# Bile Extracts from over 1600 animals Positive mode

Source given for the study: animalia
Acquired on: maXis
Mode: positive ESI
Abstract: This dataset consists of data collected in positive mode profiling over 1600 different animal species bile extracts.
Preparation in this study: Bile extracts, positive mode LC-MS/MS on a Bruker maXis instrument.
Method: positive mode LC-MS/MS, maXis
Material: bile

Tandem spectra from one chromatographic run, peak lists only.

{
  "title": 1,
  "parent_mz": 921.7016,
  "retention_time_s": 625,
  "mz": [158.9645, 200.9277, 200.9507, 226.9492, 227.9578, 244.9802, 270.9710, 309.2728, 362.9276, 378.8980, 379.9191, 430.9096, 446.9000, 447.8852, 725.5601, 854.7053, 855.6718, 921.7033],
  "intensity": [4, 2, 2, 15, 3, 2, 3, 3, 5, 2, 2, 4, 2, 2, 2, 2, 2, 100]
}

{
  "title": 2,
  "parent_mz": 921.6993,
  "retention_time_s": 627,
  "mz": [109.1155, 135.0107, 158.9668, 200.9562, 216.9220, 226.9530, 243.9426, 270.9822, 309.2656, 310.2743, 312.0401, 362.9236, 378.9247, 379.8813, 430.9115, 447.8982, 725.4683, 921.7010],
  "intensity": [1, 1, 2, 1, 1, 10, 1, 2, 1, 2, 2, 2, 2, 1, 1, 2, 1, 100]
}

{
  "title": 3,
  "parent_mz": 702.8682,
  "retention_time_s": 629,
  "mz": [135.0060, 158.9675, 159.9746, 184.0746, 200.9562, 226.9524, 227.9588, 294.9418, 362.9226, 363.9268, 430.9144],
  "intensity": [3, 33, 4, 41, 5, 100, 2, 5, 10, 3, 6]
}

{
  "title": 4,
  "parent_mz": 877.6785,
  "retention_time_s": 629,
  "mz": [158.9689, 184.0759, 200.9556, 216.9317, 226.9195, 226.9538, 227.9582, 270.9820, 271.9833, 309.2806, 336.9279, 362.9183, 404.9062, 474.9405, 498.8961, 540.8868, 809.6227, 877.6713],
  "intensity": [2, 3, 7, 3, 3, 19, 3, 5, 2, 2, 8, 2, 6, 2, 2, 2, 2, 100]
}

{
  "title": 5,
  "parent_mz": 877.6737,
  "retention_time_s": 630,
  "mz": [134.9998, 158.9681, 200.9518, 216.9186, 226.9515, 269.9975, 270.9785, 336.9309, 352.9034, 404.8924, 404.9200, 430.9055, 472.9033, 566.8924, 608.8702, 666.4707, 811.6094, 877.6732],
  "intensity": [1, 6, 6, 2, 8, 2, 4, 5, 2, 2, 2, 1, 2, 1, 2, 1, 2, 100]
}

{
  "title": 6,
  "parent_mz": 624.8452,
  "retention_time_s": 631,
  "mz": [135.0056, 158.9678, 200.9557, 216.9265, 218.9237, 226.9506, 270.9783, 289.9419, 311.3012, 340.3586, 477.9846, 539.8951, 539.9860, 540.9983, 621.9050, 622.0306, 622.9846, 623.0331],
  "intensity": [7, 12, 13, 38, 10, 36, 7, 5, 6, 5, 9, 7, 15, 8, 13, 100, 12, 12]
}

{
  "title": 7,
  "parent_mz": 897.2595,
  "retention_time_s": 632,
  "mz": [158.9651, 200.9515, 216.9274, 218.9229, 226.9520, 227.9437, 270.9869, 298.0180, 352.8926, 356.0540, 362.9236, 420.8825, 422.8895, 430.9106, 836.6673, 895.6200, 895.6995, 897.2521],
  "intensity": [15, 19, 21, 8, 62, 8, 12, 7, 12, 9, 16, 19, 7, 10, 10, 6, 11, 100]
}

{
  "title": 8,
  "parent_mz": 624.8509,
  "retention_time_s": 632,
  "mz": [158.9657, 162.0457, 200.9480, 216.8846, 216.9259, 218.9232, 226.9542, 245.0709, 352.8968, 477.9884, 494.0024, 539.9749, 540.0146, 558.0087, 559.0149, 621.9216, 622.0245, 623.0341],
  "intensity": [17, 4, 9, 5, 19, 10, 37, 4, 4, 7, 6, 14, 17, 4, 4, 9, 100, 16]
}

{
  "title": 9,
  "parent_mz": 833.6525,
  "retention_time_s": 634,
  "mz": [104.1138, 134.9976, 158.9721, 218.9242, 226.9559, 244.9856, 270.9695, 294.9418, 298.0361, 353.8932, 362.9221, 380.9365, 430.9233, 652.6157, 653.5599, 776.5942, 777.6023, 833.6493],
  "intensity": [4, 5, 7, 4, 33, 3, 4, 9, 3, 3, 15, 3, 9, 4, 3, 4, 3, 100]
}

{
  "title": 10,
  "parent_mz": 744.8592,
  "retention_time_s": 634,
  "mz": [134.0229, 135.0093, 158.9680, 184.0753, 200.9159, 200.9569, 226.9061, 226.9488, 270.9424, 270.9773, 271.9852, 310.9684, 336.9283, 388.8768, 404.9117, 406.9178, 406.9669, 437.2061],
  "intensity": [4, 26, 12, 7, 4, 100, 7, 21, 7, 39, 4, 4, 24, 5, 14, 6, 5, 4]
}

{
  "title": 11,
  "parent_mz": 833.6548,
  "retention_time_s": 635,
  "mz": [158.9679, 200.9576, 216.9264, 218.9249, 226.9519, 270.9783, 286.9075, 287.9885, 294.9369, 336.9315, 362.9408, 420.8881, 422.8858, 430.9206, 472.9103, 652.6085, 776.5771, 833.6472],
  "intensity": [10, 11, 6, 9, 52, 13, 5, 5, 7, 5, 11, 6, 5, 7, 6, 5, 6, 100]
}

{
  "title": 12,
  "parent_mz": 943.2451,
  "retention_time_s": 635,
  "mz": [135.0066, 158.9712, 200.9550, 226.9556, 237.0758, 270.9545, 270.9795, 294.9416, 299.0660, 332.9670, 336.9374, 356.0585, 362.9378, 373.0842, 430.9215, 939.7079, 940.7193, 943.2399],
  "intensity": [7, 17, 13, 50, 11, 6, 9, 6, 12, 6, 9, 9, 8, 10, 7, 7, 7, 100]
}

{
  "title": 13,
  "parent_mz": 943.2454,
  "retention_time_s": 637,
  "mz": [158.9670, 200.9592, 223.0675, 226.9551, 237.0694, 237.0956, 243.9470, 270.9840, 299.0630, 355.0615, 356.0405, 356.0703, 357.0540, 362.9388, 373.1000, 430.9242, 941.7326, 943.2454],
  "intensity": [4, 5, 4, 23, 8, 4, 4, 6, 4, 8, 4, 6, 5, 4, 3, 6, 8, 100]
}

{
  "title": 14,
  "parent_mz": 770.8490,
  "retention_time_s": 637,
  "mz": [135.0032, 158.9673, 216.9154, 226.9535, 227.9545, 294.9027, 294.9382, 298.0053, 336.9244, 362.8683, 362.9264, 430.9128, 498.9139],
  "intensity": [2, 15, 3, 100, 5, 2, 3, 2, 2, 3, 11, 12, 2]
}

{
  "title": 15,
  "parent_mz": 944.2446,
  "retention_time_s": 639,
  "mz": [135.0056, 158.9704, 200.9540, 216.9275, 226.9547, 237.0778, 243.9437, 270.9770, 336.9230, 355.0736, 404.9212, 430.8982, 472.9078, 876.6655, 941.6638, 941.7162, 942.7271, 944.2311],
  "intensity": [8, 8, 11, 6, 30, 7, 7, 11, 8, 10, 9, 12, 8, 7, 8, 18, 15, 100]
}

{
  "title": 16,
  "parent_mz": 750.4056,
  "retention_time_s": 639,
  "mz": [135.0080, 158.9671, 200.9563, 216.9263, 226.9549, 270.9719, 616.5687, 617.5726, 693.3494, 709.2711, 709.3779, 710.2670, 710.3864, 711.2408, 711.3766, 712.3699, 747.5898, 750.4105],
  "intensity": [7, 14, 10, 4, 21, 11, 9, 5, 4, 16, 100, 7, 50, 4, 63, 16, 3, 7]
}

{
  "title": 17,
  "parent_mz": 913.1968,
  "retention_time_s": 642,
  "mz": [135.0115, 158.9686, 200.9594, 226.9539, 243.9501, 270.9602, 270.9958, 298.0332, 298.9731, 299.0584, 355.0674, 363.8900, 430.9045, 433.9480, 438.9102, 439.9385, 711.5436, 913.1896],
  "intensity": [13, 15, 11, 74, 11, 12, 11, 8, 8, 10, 11, 11, 11, 9, 9, 8, 8, 100]
}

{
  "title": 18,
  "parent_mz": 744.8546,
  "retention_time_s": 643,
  "mz": [107.9610, 134.0284, 135.0075, 158.9685, 176.0491, 184.0704, 200.9164, 200.9547, 226.9484, 227.9586, 265.9658, 268.9354, 269.9991, 270.9777, 319.1975, 336.9062, 404.9038, 472.9007],
  "intensity": [5, 8, 37, 14, 6, 14, 10, 100, 37, 7, 5, 6, 8, 47, 5, 18, 9, 8]
}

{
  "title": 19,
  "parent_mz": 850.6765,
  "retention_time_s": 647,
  "mz": [135.0054, 158.9744, 172.9430, 200.9507, 216.9276, 226.9529, 241.0179, 270.9828, 272.9810, 336.9216, 362.9139, 404.8997, 404.9292, 420.8879, 528.4908, 807.4855, 848.6229, 850.6818],
  "intensity": [5, 5, 4, 8, 14, 24, 5, 9, 5, 4, 8, 4, 5, 4, 6, 4, 5, 100]
}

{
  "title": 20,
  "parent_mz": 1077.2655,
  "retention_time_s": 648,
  "mz": [223.0673, 226.9506, 285.0092, 299.0607, 300.0637, 355.0684, 356.0668, 357.0667, 359.0279, 360.0284, 361.0090, 371.1016, 372.1011, 373.0836, 429.0918, 430.0888, 431.0813, 1077.2657],
  "intensity": [2, 4, 2, 3, 2, 9, 4, 4, 5, 3, 2, 6, 3, 4, 3, 3, 2, 100]
}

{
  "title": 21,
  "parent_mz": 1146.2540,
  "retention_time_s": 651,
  "mz": [226.9545, 467.0931, 469.0956, 541.1199, 542.1182, 543.1166, 544.1172, 581.1088, 582.1111, 583.0939, 615.1414, 616.1392, 655.1322, 1077.2631, 1078.2751, 1079.2660, 1080.2487, 1081.2571],
  "intensity": [12, 27, 13, 100, 34, 27, 16, 35, 17, 11, 26, 17, 14, 50, 37, 45, 21, 18]
}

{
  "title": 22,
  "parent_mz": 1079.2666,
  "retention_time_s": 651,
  "mz": [226.9511, 355.0668, 356.0678, 357.0645, 1077.2634, 1079.2664],
  "intensity": [3, 3, 3, 3, 100, 91]
}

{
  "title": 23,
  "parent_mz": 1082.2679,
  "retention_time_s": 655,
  "mz": [226.9562, 270.9809, 336.9332, 362.9209, 404.9004, 406.9482, 430.9089, 472.8974, 1077.1902, 1077.2703, 1078.0201, 1078.2706, 1078.9896, 1079.1085, 1079.2664, 1080.0167, 1080.2711, 1082.2688],
  "intensity": [9, 4, 5, 3, 3, 2, 6, 2, 4, 12, 2, 63, 4, 9, 100, 3, 78, 24]
}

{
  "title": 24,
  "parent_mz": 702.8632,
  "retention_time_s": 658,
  "mz": [158.9668, 162.0493, 184.0755, 226.8751, 226.9523, 227.9451, 294.9379, 362.9299, 430.9162],
  "intensity": [26, 3, 27, 3, 100, 4, 4, 12, 3]
}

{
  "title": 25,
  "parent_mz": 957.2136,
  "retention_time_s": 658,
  "mz": [120.9943, 158.9609, 161.0249, 200.9326, 223.0664, 226.8887, 226.9541, 270.9739, 303.0241, 336.9356, 341.2933, 352.8957, 362.9337, 378.9194, 411.1661, 430.9072, 727.4753, 957.2249],
  "intensity": [6, 10, 7, 6, 7, 7, 100, 8, 9, 10, 6, 11, 12, 7, 6, 13, 6, 87]
}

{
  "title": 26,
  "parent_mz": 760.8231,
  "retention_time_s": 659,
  "mz": [107.9550, 135.0082, 158.9649, 176.0618, 184.0746, 200.9500, 216.9182, 218.9072, 219.0082, 226.9542, 270.9816, 284.9887, 294.9501, 299.0557, 352.8974, 354.9141, 402.2097, 422.9083],
  "intensity": [7, 12, 23, 6, 13, 15, 24, 8, 6, 100, 13, 5, 6, 7, 11, 7, 5, 6]
}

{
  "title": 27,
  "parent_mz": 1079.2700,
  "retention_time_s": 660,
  "mz": [135.0108, 174.9424, 200.9551, 226.9568, 265.9720, 270.9767, 336.9300, 355.0595, 359.0739, 362.9252, 430.8986, 498.8897, 502.9035, 540.8828, 566.8913, 1076.9653, 1077.2631, 1079.2675],
  "intensity": [3, 3, 4, 26, 3, 5, 4, 8, 4, 8, 6, 3, 4, 5, 6, 4, 100, 93]
}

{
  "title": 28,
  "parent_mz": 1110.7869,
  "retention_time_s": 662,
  "mz": [158.9699, 226.8922, 226.9527, 227.9641, 294.9436, 336.9260, 362.9288, 430.9182, 431.9053, 432.9251, 498.9004, 500.9029, 566.8221, 566.8769, 634.8459, 634.8859, 656.5908, 702.8546],
  "intensity": [26, 7, 100, 9, 19, 7, 42, 66, 10, 7, 40, 10, 9, 21, 8, 17, 8, 11]
}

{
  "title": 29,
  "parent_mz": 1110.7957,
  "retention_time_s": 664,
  "mz": [158.9641, 226.9504, 270.9728, 294.9408, 362.8654, 362.9241, 430.8267, 430.9129, 431.9250, 498.8261, 498.9072, 556.8625, 566.8864, 568.8981, 634.8154, 634.8755, 702.8668, 770.8353],
  "intensity": [9, 100, 8, 17, 7, 56, 9, 72, 6, 7, 34, 6, 17, 10, 10, 18, 9, 7]
}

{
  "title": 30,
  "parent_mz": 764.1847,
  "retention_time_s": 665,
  "mz": [135.0067, 158.9692, 167.0348, 167.0576, 200.9515, 216.9227, 218.9198, 225.0422, 226.9518, 239.0971, 241.0952, 270.9716, 299.0693, 301.0677, 352.8973, 362.9197, 630.5596, 631.5850],
  "intensity": [12, 27, 11, 12, 15, 26, 16, 12, 100, 12, 15, 16, 13, 13, 19, 11, 18, 13]
}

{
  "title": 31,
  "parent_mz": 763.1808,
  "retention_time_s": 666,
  "mz": [158.9617, 167.0528, 216.8964, 216.9229, 225.0461, 226.9530, 239.0959, 240.0786, 299.0632, 300.0644, 301.0581, 352.9037, 359.0237, 360.0273, 361.0215, 362.9274, 630.5804, 763.1891],
  "intensity": [30, 13, 10, 34, 9, 57, 17, 11, 30, 23, 15, 11, 15, 14, 11, 14, 11, 100]
}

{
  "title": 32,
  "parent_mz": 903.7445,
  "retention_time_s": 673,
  "mz": [158.9414, 158.9700, 226.8874, 226.9530, 270.9728, 294.9164, 294.9415, 315.0073, 356.0513, 362.9271, 363.9230, 373.2127, 380.9593, 430.9110, 498.9006, 500.9146, 566.8764, 776.6057],
  "intensity": [4, 21, 3, 100, 4, 6, 8, 4, 3, 37, 3, 3, 3, 23, 14, 3, 5, 3]
}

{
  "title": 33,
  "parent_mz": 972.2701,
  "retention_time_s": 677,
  "mz": [135.0071, 158.9690, 162.0575, 226.9130, 226.9516, 270.9759, 294.9392, 362.9243, 373.0910, 430.8113, 430.9083, 498.8982, 566.8851, 593.2621, 634.8746, 702.8562, 840.5042, 972.2761],
  "intensity": [4, 10, 6, 13, 100, 9, 18, 51, 5, 6, 62, 19, 9, 6, 6, 5, 5, 31]
}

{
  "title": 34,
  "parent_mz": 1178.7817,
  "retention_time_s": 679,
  "mz": [135.0041, 158.9633, 226.9524, 270.9698, 294.9335, 362.9274, 430.9172, 431.9202, 498.8930, 566.8925, 634.8857, 702.8024, 702.8493, 702.8842, 770.8262, 770.8707, 838.7805, 838.8503],
  "intensity": [9, 12, 100, 11, 14, 60, 58, 10, 35, 38, 13, 9, 9, 11, 14, 12, 11, 12]
}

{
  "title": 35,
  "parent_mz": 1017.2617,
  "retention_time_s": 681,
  "mz": [200.9474, 226.9521, 270.9677, 336.9221, 355.0483, 356.0680, 360.0371, 362.9273, 404.9001, 406.9583, 429.1032, 430.9213, 472.8877, 474.8684, 474.9317, 498.9042, 610.9005, 1017.2583],
  "intensity": [11, 66, 37, 31, 12, 16, 9, 14, 20, 11, 8, 21, 13, 8, 13, 9, 10, 100]
}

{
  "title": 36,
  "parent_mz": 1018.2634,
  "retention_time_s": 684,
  "mz": [200.9552, 226.9562, 237.0795, 269.9970, 270.9777, 355.0677, 359.0154, 362.9284, 371.0931, 404.9073, 406.9582, 430.9211, 472.8722, 472.9068, 473.9534, 474.9437, 540.8840, 1018.2657],
  "intensity": [18, 37, 11, 14, 24, 10, 12, 12, 6, 8, 6, 10, 6, 9, 6, 12, 6, 100]
}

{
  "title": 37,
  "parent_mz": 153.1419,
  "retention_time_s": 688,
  "mz": [96.0555, 96.0796, 96.0919, 97.0711, 111.0987, 125.1151, 153.1397],
  "intensity": [5, 4, 9, 6, 8, 14, 100]
}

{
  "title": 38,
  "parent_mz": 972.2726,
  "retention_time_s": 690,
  "mz": [135.0088, 158.9679, 226.9530, 227.9352, 270.9741, 294.9379, 301.2162, 362.9268, 429.0709, 430.9157, 498.8598, 498.9037, 529.8371, 540.8962, 566.8506, 566.8919, 634.8582, 634.8917],
  "intensity": [3, 12, 100, 3, 5, 15, 3, 45, 3, 50, 11, 12, 3, 3, 6, 11, 4, 4]
}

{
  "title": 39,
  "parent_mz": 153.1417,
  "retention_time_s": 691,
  "mz": [96.0894, 125.1142, 138.1206, 139.0564, 144.0951, 153.1419],
  "intensity": [13, 8, 6, 5, 8, 100]
}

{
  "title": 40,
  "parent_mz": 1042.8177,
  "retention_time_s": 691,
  "mz": [158.9452, 158.9679, 226.9549, 294.9437, 298.0232, 362.9241, 430.7884, 430.9062, 498.8990, 501.9965, 515.8934, 566.8094, 566.8938, 634.8150, 634.8756, 702.8669, 770.8293, 838.8156],
  "intensity": [8, 13, 100, 8, 6, 47, 6, 49, 17, 5, 5, 6, 22, 5, 8, 9, 5, 5]
}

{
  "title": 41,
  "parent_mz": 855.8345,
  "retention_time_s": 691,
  "mz": [134.0229, 158.9678, 200.9569, 226.9548, 228.9622, 242.9341, 243.9455, 244.9343, 268.9401, 294.9362, 310.9379, 311.9141, 312.0325, 362.9278, 380.9200, 430.9195, 447.8896, 852.7034],
  "intensity": [7, 21, 10, 100, 7, 8, 16, 9, 8, 8, 7, 8, 23, 13, 9, 12, 8, 9]
}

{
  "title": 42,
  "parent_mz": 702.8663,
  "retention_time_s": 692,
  "mz": [158.9662, 184.0738, 185.0803, 226.9521, 227.9582, 294.9391, 362.9211, 430.9098],
  "intensity": [30, 16, 2, 100, 5, 4, 13, 2]
}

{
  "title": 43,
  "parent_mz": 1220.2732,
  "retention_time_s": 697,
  "mz": [226.9536, 285.0406, 467.0942, 468.1010, 541.1225, 542.1182, 543.1122, 581.0975, 615.1418, 616.1371, 617.1281, 655.0941, 655.1354, 656.1239, 1151.2886, 1152.2867, 1153.2866, 1154.2902],
  "intensity": [15, 16, 31, 15, 100, 45, 24, 15, 31, 16, 15, 15, 20, 15, 28, 36, 41, 21]
}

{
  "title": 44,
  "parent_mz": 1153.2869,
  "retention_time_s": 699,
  "mz": [158.9650, 226.9492, 299.0584, 355.0686, 356.0665, 357.0670, 359.0256, 371.0950, 372.1086, 373.0793, 374.1036, 431.0824, 1151.2888, 1153.2865],
  "intensity": [2, 3, 3, 3, 2, 3, 2, 2, 2, 2, 2, 2, 89, 100]
}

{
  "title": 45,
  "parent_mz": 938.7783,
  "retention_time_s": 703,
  "mz": [120.0272, 134.9946, 158.9479, 158.9683, 226.9527, 227.9428, 270.9768, 294.9362, 298.0199, 312.0327, 362.9258, 404.9071, 430.9009, 461.1821, 462.8815, 491.9250, 499.9157, 530.5516],
  "intensity": [6, 7, 7, 11, 100, 8, 11, 8, 6, 8, 29, 6, 30, 6, 6, 6, 7, 6]
}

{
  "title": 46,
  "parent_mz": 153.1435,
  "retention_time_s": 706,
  "mz": [96.0889, 111.0964, 125.1176, 144.0781, 153.1425],
  "intensity": [14, 4, 4, 4, 100]
}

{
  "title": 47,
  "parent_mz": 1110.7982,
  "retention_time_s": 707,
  "mz": [158.9501, 226.9544, 270.9828, 294.9338, 296.1145, 314.1133, 355.0433, 362.9199, 430.9113, 431.9042, 432.9168, 498.9015, 566.8863, 567.8927, 634.8848, 702.8710, 838.8420, 841.9355],
  "intensity": [8, 86, 13, 16, 7, 7, 7, 54, 100, 8, 7, 32, 27, 11, 25, 26, 7, 8]
}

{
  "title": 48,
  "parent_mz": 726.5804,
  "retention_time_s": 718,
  "mz": [135.0046, 146.9819, 158.9697, 226.9554, 361.2254, 542.4908, 543.5014, 544.5026, 593.2635, 658.6138, 659.5632, 659.6123, 660.5449, 660.6166, 666.4913, 667.4909, 685.4294, 686.4382],
  "intensity": [8, 8, 11, 24, 10, 16, 10, 7, 23, 100, 12, 33, 7, 9, 11, 7, 28, 19]
}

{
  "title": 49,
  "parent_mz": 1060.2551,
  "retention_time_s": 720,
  "mz": [158.9687, 216.9122, 226.9509, 243.9245, 270.9644, 294.9373, 311.9268, 312.0317, 355.0796, 361.0262, 362.9254, 430.8961, 430.9214, 447.8864, 498.9088, 518.9774, 658.6119, 1060.2642],
  "intensity": [23, 12, 95, 10, 18, 9, 9, 13, 9, 9, 37, 16, 30, 27, 10, 13, 17, 100]
}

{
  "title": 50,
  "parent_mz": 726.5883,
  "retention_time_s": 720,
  "mz": [146.9824, 158.9680, 218.9219, 226.9486, 362.9298, 542.4774, 543.4756, 593.2449, 593.2927, 658.4979, 658.6049, 659.5933, 659.6201, 660.6183, 666.4767, 685.3585, 685.4375, 686.4313],
  "intensity": [14, 17, 8, 27, 9, 24, 9, 11, 13, 15, 100, 34, 34, 23, 10, 9, 38, 15]
}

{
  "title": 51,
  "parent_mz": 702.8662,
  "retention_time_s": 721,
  "mz": [135.0090, 158.9697, 184.0751, 226.8925, 226.9543, 227.9565, 228.9615, 294.9422, 298.0282, 362.9299, 430.9212],
  "intensity": [2, 29, 13, 2, 100, 3, 3, 3, 2, 8, 3]
}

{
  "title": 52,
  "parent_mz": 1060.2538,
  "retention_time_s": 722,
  "mz": [158.9668, 216.9316, 226.9545, 227.9549, 239.0964, 241.1034, 243.9506, 294.9445, 315.9277, 358.0736, 362.9283, 430.8810, 447.8971, 448.0033, 498.9015, 515.8818, 566.8926, 1060.2549],
  "intensity": [13, 10, 65, 11, 10, 8, 10, 10, 8, 8, 28, 12, 10, 7, 13, 16, 8, 100]
}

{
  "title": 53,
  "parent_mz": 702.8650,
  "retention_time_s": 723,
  "mz": [158.9678, 184.0782, 226.8882, 226.9540, 227.9563, 294.9394, 362.9280, 430.9133],
  "intensity": [28, 13, 3, 100, 4, 6, 6, 4]
}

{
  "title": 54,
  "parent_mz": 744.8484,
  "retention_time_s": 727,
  "mz": [135.0038, 158.9746, 184.0775, 200.9542, 201.9600, 226.9541, 243.9427, 270.9181, 270.9796, 336.9238, 338.9260, 354.9679, 404.8961, 404.9208, 406.9616, 446.9248, 472.9875, 593.2461],
  "intensity": [7, 8, 17, 100, 5, 29, 7, 5, 28, 24, 8, 4, 5, 5, 5, 4, 5, 6]
}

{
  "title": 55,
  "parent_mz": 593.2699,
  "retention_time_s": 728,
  "mz": [132.9847, 142.9422, 158.9703, 218.9259, 226.9457, 252.8801, 274.9254, 320.8655, 340.9498, 593.2729],
  "intensity": [3, 10, 6, 3, 10, 3, 3, 3, 3, 100]
}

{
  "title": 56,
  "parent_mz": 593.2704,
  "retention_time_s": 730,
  "mz": [142.9425, 158.9688, 184.8846, 216.9289, 226.9541, 289.9061, 323.0070, 591.2411, 593.2713],
  "intensity": [10, 3, 2, 2, 2, 2, 2, 1, 100]
}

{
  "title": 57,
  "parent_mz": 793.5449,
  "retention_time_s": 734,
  "mz": [146.9872, 158.9662, 184.0752, 200.9571, 226.9511, 336.9245, 362.9324, 430.9037, 472.8906, 542.4897, 543.4924, 544.4981, 608.8861, 666.4780, 667.4830, 725.5569, 726.5175, 726.5582],
  "intensity": [24, 41, 18, 50, 78, 33, 18, 12, 13, 100, 35, 10, 11, 78, 33, 62, 14, 31]
}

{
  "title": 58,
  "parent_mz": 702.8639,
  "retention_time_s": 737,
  "mz": [158.9674, 184.0756, 185.0769, 226.9528, 227.9581, 294.9387, 362.9258, 430.9079],
  "intensity": [21, 83, 3, 100, 4, 3, 9, 3]
}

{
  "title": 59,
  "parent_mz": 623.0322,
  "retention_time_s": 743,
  "mz": [289.9396, 290.9272, 291.9374, 331.9535, 351.9580, 393.9706, 395.9617, 413.9802, 415.9702, 455.9850, 457.9780, 475.9919, 477.9900, 478.9664, 540.0039, 541.0123, 558.0142, 623.0298],
  "intensity": [8, 9, 10, 15, 15, 17, 8, 9, 14, 23, 11, 28, 36, 7, 93, 14, 23, 100]
}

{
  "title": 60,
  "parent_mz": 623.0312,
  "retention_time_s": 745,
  "mz": [125.9953, 289.9419, 331.9579, 333.9464, 351.9632, 352.9511, 373.9660, 393.9610, 395.9624, 413.9776, 415.9684, 455.9865, 475.9917, 477.9917, 540.0046, 541.0050, 558.0165, 623.0322],
  "intensity": [6, 6, 19, 6, 8, 6, 7, 15, 7, 13, 13, 19, 23, 42, 100, 14, 24, 100]
}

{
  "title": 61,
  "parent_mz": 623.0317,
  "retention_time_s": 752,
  "mz": [269.9402, 289.9439, 291.9305, 331.9505, 351.9654, 353.9532, 373.9697, 393.9717, 413.9789, 415.9745, 455.9852, 457.9837, 475.9951, 477.9884, 540.0065, 541.0085, 558.0181, 623.0320],
  "intensity": [5, 6, 5, 13, 10, 8, 7, 27, 12, 12, 23, 9, 18, 41, 100, 15, 33, 85]
}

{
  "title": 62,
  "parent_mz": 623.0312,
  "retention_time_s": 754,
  "mz": [289.9381, 331.9532, 351.9578, 353.9555, 373.9619, 393.9674, 395.9654, 413.9767, 415.9746, 455.9852, 457.9844, 475.9927, 477.9887, 478.9911, 540.0061, 541.0130, 558.0162, 623.0336],
  "intensity": [9, 15, 13, 8, 9, 26, 9, 16, 13, 21, 8, 22, 49, 7, 99, 15, 31, 100]
}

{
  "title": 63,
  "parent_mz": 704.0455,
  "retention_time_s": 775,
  "mz": [359.7878, 582.0129, 602.0328, 643.9324, 644.0127, 644.9955],
  "intensity": [5, 4, 4, 14, 100, 21]
}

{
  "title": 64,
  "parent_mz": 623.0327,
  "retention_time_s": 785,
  "mz": [289.9437, 331.9515, 333.9478, 351.9613, 373.9648, 393.9706, 395.9650, 413.9769, 415.9747, 455.9861, 457.9815, 475.9933, 477.9881, 478.9858, 540.0065, 541.0123, 558.0164, 623.0330],
  "intensity": [7, 13, 6, 10, 6, 22, 6, 17, 15, 19, 6, 26, 45, 7, 100, 12, 35, 83]
}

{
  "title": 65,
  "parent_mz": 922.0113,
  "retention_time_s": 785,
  "mz": [301.1439, 644.0381, 789.9924, 922.0208],
  "intensity": [8, 4, 4, 100]
}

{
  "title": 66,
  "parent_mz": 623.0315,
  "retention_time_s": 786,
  "mz": [269.9395, 287.9458, 289.9363, 331.9561, 351.9586, 353.9554, 391.9750, 393.9709, 413.9735, 415.9747, 455.9841, 457.9780, 475.9925, 477.9895, 540.0065, 541.0131, 558.0172, 623.0323],
  "intensity": [6, 5, 5, 12, 10, 5, 5, 25, 17, 14, 21, 7, 24, 44, 100, 11, 38, 99]
}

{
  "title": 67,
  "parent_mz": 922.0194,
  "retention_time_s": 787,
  "mz": [299.0799, 301.1331, 694.0355, 922.0113],
  "intensity": [5, 11, 5, 100]
}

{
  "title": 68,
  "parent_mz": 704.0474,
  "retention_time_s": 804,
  "mz": [372.9030, 567.9179, 602.0408, 643.8878, 643.9260, 644.0156, 645.0193],
  "intensity": [5, 4, 5, 9, 11, 100, 10]
}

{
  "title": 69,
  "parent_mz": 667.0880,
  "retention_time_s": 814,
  "mz": [239.0860, 540.0134, 621.9138, 621.9511, 622.0306, 623.0260, 623.1022],
  "intensity": [3, 12, 10, 12, 100, 14, 5]
}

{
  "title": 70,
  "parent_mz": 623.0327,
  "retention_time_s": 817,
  "mz": [289.9464, 329.9608, 331.9540, 351.9579, 353.9574, 373.9658, 393.9684, 413.9756, 415.9722, 455.9867, 457.9810, 475.9942, 477.9895, 478.9885, 540.0063, 541.0096, 558.0203, 623.0323],
  "intensity": [9, 5, 12, 9, 6, 5, 21, 15, 16, 21, 7, 23, 40, 6, 100, 14, 37, 98]
}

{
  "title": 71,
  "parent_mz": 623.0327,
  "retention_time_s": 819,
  "mz": [269.9407, 287.9490, 331.9528, 351.9596, 353.9550, 373.9645, 393.9681, 413.9740, 415.9736, 455.9878, 457.9765, 475.9912, 477.9907, 478.9796, 540.0049, 541.0079, 558.0154, 623.0328],
  "intensity": [5, 5, 14, 11, 5, 5, 24, 13, 15, 22, 7, 25, 39, 6, 100, 11, 36, 91]
}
